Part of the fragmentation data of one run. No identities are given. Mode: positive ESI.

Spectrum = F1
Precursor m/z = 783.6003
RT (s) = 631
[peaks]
184.0742[3]  401.2656[100]
402.2682[29]  403.2703[5]
405.2970[45]  406.3021[5]

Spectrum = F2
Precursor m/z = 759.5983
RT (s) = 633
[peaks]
345.2789[2]  377.2657[100]
378.2701[22]  379.2736[3]
401.2677[3]  402.2705[4]
405.2969[94]  406.3021[24]
407.3096[3]

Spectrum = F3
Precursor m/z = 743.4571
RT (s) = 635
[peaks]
105.0695[13]  165.0900[9]
185.0458[15]  207.1417[13]
208.1462[9]  247.1269[23]
281.1742[20]  303.1666[8]
335.2577[16]  377.2603[8]
379.2558[8]  389.2629[9]
401.2646[19]  402.2647[9]
405.2973[55]  421.2613[8]
465.2101[100]  466.2108[34]
497.3125[9]  519.2903[85]
520.3015[19]  521.3097[8]

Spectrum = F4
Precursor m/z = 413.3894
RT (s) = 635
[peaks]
98.9765[2]  105.0678[6]
119.0820[2]  121.1004[7]
131.0790[1]  147.1142[3]
149.0959[100]  150.0992[11]
151.0772[2]  152.0343[2]
159.0776[2]  161.0644[1]
161.1015[2]  174.0839[2]
174.1044[8]  175.1129[7]
176.1082[2]  188.1156[3]
189.1266[71]  190.1323[6]
203.1420[8]  209.0798[1]

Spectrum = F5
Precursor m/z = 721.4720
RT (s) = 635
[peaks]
91.0530[6]  95.0860[6]
105.0681[5]  107.0819[9]
133.0973[7]  145.1008[7]
147.1156[15]  148.1180[6]
149.1298[7]  161.1302[16]
171.1142[24]  189.1215[10]
207.1376[38]  261.2169[10]
281.1758[55]  282.1781[10]
335.2582[100]  336.2132[5]
336.2616[24]  363.2843[9]
541.3892[47]  542.3891[17]

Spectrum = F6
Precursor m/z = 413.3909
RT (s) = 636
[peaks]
105.0681[2]  121.0995[4]
122.1030[1]  133.1015[1]
149.0955[100]  150.0986[9]
159.0807[1]  160.0894[1]
161.1358[1]  174.1032[8]
175.1117[12]  188.1201[2]
189.1265[55]  190.1301[7]
203.1441[6]

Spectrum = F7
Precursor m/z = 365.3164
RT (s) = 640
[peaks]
81.0682[21]  91.0536[37]
93.0686[53]  94.0725[10]
95.0835[100]  97.0986[10]
105.0685[54]  107.0853[93]
109.1005[59]  119.0841[26]
121.0999[77]  123.1163[14]
133.1015[31]  135.1156[50]
147.1166[34]  149.1292[12]
161.1329[19]  175.1462[22]
189.1612[14]  287.2728[12]
296.3302[16]  305.2842[15]

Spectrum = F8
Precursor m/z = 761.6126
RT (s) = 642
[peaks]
287.2722[1]  305.2812[2]
377.2671[16]  378.2676[5]
379.2812[44]  380.2825[9]
381.2878[2]  405.2962[100]
406.3001[23]  407.3024[3]

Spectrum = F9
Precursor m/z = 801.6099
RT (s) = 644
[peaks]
184.0756[2]  219.0400[1]
228.0031[1]  333.1986[2]
359.2525[3]  360.2592[2]
363.1947[1]  378.2513[1]
379.2837[2]  401.2646[2]
402.2632[3]  405.2967[52]
406.2986[16]  407.2991[2]
416.2723[3]  417.2502[3]
419.1458[2]  419.2760[100]
420.2817[30]  421.2978[2]
445.3336[2]  799.4453[3]

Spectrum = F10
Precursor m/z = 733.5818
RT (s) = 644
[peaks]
319.2588[1]  377.2654[100]
378.2692[26]  379.2795[21]
380.2817[5]

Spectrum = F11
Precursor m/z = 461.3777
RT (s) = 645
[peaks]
95.0822[3]  123.1169[4]
137.0950[6]  149.0937[7]
163.1124[6]  164.0820[12]
165.0904[100]  166.0947[11]
175.1136[4]  177.0905[10]
189.0880[2]  191.1083[11]
205.1226[20]  206.1291[3]
219.1432[2]  225.0428[2]
231.1385[2]  337.2019[5]
426.3429[3]  443.3551[2]
444.3591[10]  445.3564[4]

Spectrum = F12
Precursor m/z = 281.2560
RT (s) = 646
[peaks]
79.0516[10]  81.0669[14]
91.0537[40]  93.0690[40]
95.0839[100]  97.0619[25]
97.0976[29]  105.0689[94]
107.0842[54]  109.0991[57]
119.0845[68]  121.0990[30]
123.1163[12]  133.0990[79]
135.1148[35]  147.1168[41]
149.1333[20]  151.1102[14]
161.1319[31]  175.1451[21]
189.1637[10]  245.2266[23]

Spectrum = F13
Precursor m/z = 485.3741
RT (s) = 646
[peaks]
181.1195[4]  186.0574[5]
187.0699[5]  191.0662[2]
227.1068[2]  259.2477[2]
321.2759[100]  322.2791[22]
442.2870[2]  483.3438[10]
483.3797[9]

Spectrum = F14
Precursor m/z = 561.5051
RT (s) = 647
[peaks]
95.0842[35]  97.0993[26]
109.0999[48]  111.1155[20]
119.0837[24]  121.1005[22]
123.1161[28]  133.1005[49]
135.1162[30]  137.1311[24]
147.1160[53]  149.1314[35]
151.1106[24]  161.1317[36]
163.1471[28]  175.1479[31]
179.1420[29]  189.1632[31]
193.1586[20]  207.1746[22]
245.2269[100]  263.2370[72]

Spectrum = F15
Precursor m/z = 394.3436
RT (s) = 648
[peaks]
79.0490[9]  86.0944[71]
91.0532[24]  95.0856[23]
105.0696[16]  107.0832[18]
108.0838[8]  109.0987[14]
121.0992[16]  132.1001[100]
133.0990[43]  135.0337[6]
135.1186[17]  147.1144[23]
161.1280[12]  163.1489[7]
175.1487[10]  245.2001[7]
245.2240[6]  259.2444[6]
263.2368[6]  345.2149[6]

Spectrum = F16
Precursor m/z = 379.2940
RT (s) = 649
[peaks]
78.0399[33]  81.0687[35]
95.0824[60]  109.0998[35]
121.0991[42]  129.0493[33]
133.1021[42]  136.0429[34]
157.0139[83]  167.0324[60]
171.0059[49]  174.9881[55]
181.0545[38]  189.0050[100]
190.9970[32]  201.0117[36]
203.0026[35]  205.0184[32]
239.0374[34]  334.1555[40]
337.2084[35]  377.2726[33]

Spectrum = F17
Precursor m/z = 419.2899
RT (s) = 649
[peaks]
105.0726[17]  119.0834[19]
140.8918[17]  157.1048[24]
173.1332[19]  185.1303[17]
190.9989[17]  193.9227[17]
194.9231[22]  210.9200[21]
211.9330[44]  215.1776[26]
240.1549[19]  255.2072[34]
273.0395[17]  333.1766[27]
335.1964[34]  337.2093[25]
359.2512[100]  360.2632[17]
416.3159[45]  417.3076[50]

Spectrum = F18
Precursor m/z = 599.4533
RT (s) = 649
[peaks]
133.0997[2]  135.0785[2]
145.0996[3]  157.1005[3]
161.0977[2]  165.0914[4]
185.1301[3]  203.1414[4]
207.1363[2]  221.1528[7]
233.1514[2]  237.1483[2]
303.1942[3]  313.2177[2]
319.1928[21]  320.1997[4]
337.2044[100]  338.2078[18]
352.2405[3]  355.2147[10]
360.2220[2]  365.2449[3]

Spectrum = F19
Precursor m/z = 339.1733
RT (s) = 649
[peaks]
130.9996[35]  140.9830[49]
142.9791[20]  142.9993[28]
146.9941[21]  154.9991[22]
157.0152[31]  164.9974[19]
167.0013[34]  169.0144[29]
170.9936[41]  172.9889[20]
174.9891[61]  176.9853[17]
183.0311[17]  185.0111[42]
187.0038[29]  189.0054[100]
190.9998[54]  201.0049[24]
203.0190[25]  337.2035[25]

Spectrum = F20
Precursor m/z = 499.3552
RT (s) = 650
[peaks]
109.1009[48]  140.0662[51]
163.0321[53]  180.0359[48]
184.0715[100]  205.9852[52]
219.1015[68]  228.9832[82]
243.0936[54]  273.0489[68]
295.0600[59]  309.0800[93]
383.1922[75]  481.3251[92]
483.3400[64]  497.3484[80]

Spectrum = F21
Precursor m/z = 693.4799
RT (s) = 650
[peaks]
171.0347[7]  174.9892[10]
189.0049[22]  191.0040[9]
199.0266[12]  201.0179[7]
203.0210[11]  225.0407[14]
239.0568[16]  241.0545[7]
243.0531[7]  245.0307[6]
333.1445[7]  334.1700[6]
335.1595[27]  337.1649[100]
337.2703[11]  338.1716[14]
339.1604[37]  340.1641[8]
355.1960[15]  379.2819[11]

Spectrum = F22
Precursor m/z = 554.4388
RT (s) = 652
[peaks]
112.0245[6]  131.0029[13]
135.1149[11]  149.0111[12]
167.0229[23]  223.0471[23]
244.1505[9]  247.2372[9]
265.2555[10]  321.2083[18]
337.2026[10]  339.2207[100]
339.2869[5]  340.2253[20]
341.2220[4]  344.2166[5]
357.2308[22]  362.2309[5]
376.2696[16]  376.7648[9]
395.2507[18]  413.2497[8]

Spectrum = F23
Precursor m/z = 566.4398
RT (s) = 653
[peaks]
86.0727[6]  97.1033[10]
102.0911[14]  104.1059[17]
121.0957[10]  123.1141[10]
124.9998[9]  135.1195[7]
173.1145[7]  173.1293[7]
184.0753[26]  185.0745[9]
210.1254[8]  245.2344[7]
311.2913[31]  312.3018[6]
339.2198[14]  340.2180[6]
368.3509[100]  369.3530[8]
377.2419[8]  564.4397[16]

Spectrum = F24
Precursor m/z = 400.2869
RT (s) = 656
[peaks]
81.0353[17]  91.0543[25]
95.0845[18]  98.9725[26]
107.0854[27]  116.9824[18]
123.0817[22]  133.9727[22]
134.9962[30]  135.1183[37]
145.1033[19]  153.0089[22]
161.1305[24]  173.1328[17]
180.1192[22]  189.1230[32]
198.1270[21]  335.2202[37]
359.2254[100]  360.2326[25]
377.2337[80]  378.2421[40]

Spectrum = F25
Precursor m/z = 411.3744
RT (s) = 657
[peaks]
95.0836[53]  107.0834[35]
109.1001[76]  119.0852[57]
121.0996[51]  123.1145[33]
133.1000[52]  135.1163[50]
147.1151[48]  149.1325[46]
159.1160[32]  161.1313[52]
175.1479[87]  177.1621[49]
187.1486[35]  189.1620[50]
191.1789[70]  201.1622[46]
203.1780[100]  215.1801[31]
217.1940[34]  243.2088[40]

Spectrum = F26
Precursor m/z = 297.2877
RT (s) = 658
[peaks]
79.0509[19]  83.0834[11]
91.0535[16]  93.0691[54]
95.0849[41]  97.0627[34]
97.1008[25]  107.0853[88]
109.1004[42]  111.0785[22]
121.1002[91]  122.1040[14]
135.1158[100]  149.1326[53]
150.1346[12]  153.1263[14]
163.1478[25]  177.1644[20]
191.1786[18]  247.2432[28]
248.2435[13]  265.2540[18]

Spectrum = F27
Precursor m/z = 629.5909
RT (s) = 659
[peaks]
109.1009[4]  121.0992[6]
135.1160[13]  137.1315[4]
139.1121[7]  149.1319[14]
153.1257[7]  163.1490[8]
167.1421[6]  177.1641[7]
181.1580[7]  191.1787[9]
195.1743[5]  199.1676[4]
209.1920[5]  247.2421[84]
248.2451[17]  265.2519[88]
266.2552[18]  297.2785[100]
298.2812[16]  337.2059[4]

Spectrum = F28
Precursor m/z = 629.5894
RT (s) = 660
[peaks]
97.1005[4]  107.0848[6]
111.1155[7]  121.0993[12]
125.0960[6]  125.1307[5]
135.1161[22]  139.1106[5]
149.1320[19]  151.1472[4]
153.1271[6]  163.1474[13]
167.1420[6]  177.1621[10]
191.1772[8]  195.1728[5]
247.2411[95]  248.2452[16]
265.2522[91]  266.2573[16]
297.2780[100]  298.2815[21]

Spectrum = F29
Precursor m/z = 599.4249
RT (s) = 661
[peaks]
121.1010[15]  135.1156[15]
181.0510[16]  183.0325[14]
187.0260[23]  195.0663[14]
199.0270[18]  201.0415[19]
283.0467[19]  285.2594[16]
303.2678[51]  321.2787[100]
322.2828[18]  335.1877[18]
339.1113[16]  349.2025[18]
374.2021[17]  375.1992[35]
395.2086[19]  437.2192[60]
438.2251[25]  439.2166[28]

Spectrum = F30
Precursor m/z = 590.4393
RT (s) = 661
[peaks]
98.9728[14]  121.1000[9]
189.1202[16]  198.1258[12]
210.1272[90]  219.0169[16]
219.1330[50]  303.2677[9]
321.2783[40]  322.2807[12]
335.2247[11]  359.2260[86]
360.2268[19]  377.2359[100]
378.2379[26]  379.2371[9]
400.2734[38]  400.7792[22]
401.2359[57]  402.2409[14]
419.2480[31]  420.2490[9]

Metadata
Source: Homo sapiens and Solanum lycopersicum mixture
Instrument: maXis
Study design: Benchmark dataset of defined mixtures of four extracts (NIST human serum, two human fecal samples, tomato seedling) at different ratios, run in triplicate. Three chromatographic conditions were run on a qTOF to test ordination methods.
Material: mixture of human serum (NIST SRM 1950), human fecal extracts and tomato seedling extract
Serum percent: 25
Extract: 70/30 methanol/water, SPE Oasis HLB
Title: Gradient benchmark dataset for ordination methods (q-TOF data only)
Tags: Non targeted LC-MS/MS, metabolomics, Benchmarking dataset, Gradient benchmarking dataset, Pyramid benchmarking dataset
Repository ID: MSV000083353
